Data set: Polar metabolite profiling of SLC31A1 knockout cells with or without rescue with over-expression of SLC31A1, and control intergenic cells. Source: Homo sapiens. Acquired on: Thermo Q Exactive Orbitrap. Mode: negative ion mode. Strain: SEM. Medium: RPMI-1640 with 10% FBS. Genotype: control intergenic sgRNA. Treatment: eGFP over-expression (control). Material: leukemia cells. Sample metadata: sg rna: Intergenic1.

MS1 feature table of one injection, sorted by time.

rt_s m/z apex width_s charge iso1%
115 251.165 3.4e5 3 - -
115 233.155 3.4e5 8 - -
115 522.922 3.2e5 5 - -
115 334.981 3.0e5 13 - -
115 529.277 3.0e5 9 - -
115 585.928 2.8e5 6 - -
115 322.999 2.7e5 5 - -
116 682.013 1.6e6 6 1 32
116 317.183 3.3e5 10 - -
116 848.602 2.6e6 65 1 47
116 456.974 2.5e6 11 1 23
116 551.957 2.1e6 9 1 21
116 210.041 1.8e6 13 - -
116 349.977 1.7e6 11 - -
116 350.985 1.6e6 8 1 24
116 122.991 7.0e5 25 - -
116 745.559 6.7e5 17 - -
116 582.342 6.3e5 13 - -
116 790.541 6.3e5 14 - -
116 871.590 6.1e5 22 - -
116 130.931 4.9e5 14 - -
116 236.105 3.9e5 5 - -
116 229.986 3.8e5 10 - -
116 478.294 3.2e5 12 - -
116 277.029 3.2e5 7 - -
116 581.933 3.1e5 11 - -
116 435.252 2.9e5 14 - -
116 353.985 2.8e5 6 - -
116 310.174 2.6e5 5 - -
118 639.900 2.4e6 12 - -
118 282.207 4.4e5 6 - -
118 507.254 3.4e5 8 - -
118 584.358 1.1e6 16 1 26
118 556.326 9.8e5 15 1 32
118 240.007 8.6e5 9 - -
118 575.996 8.2e5 12 1 20
118 768.554 6.1e5 21 - -
118 499.101 4.9e5 10 - -
118 776.559 4.3e5 17 - -
118 409.236 4.1e5 11 - -
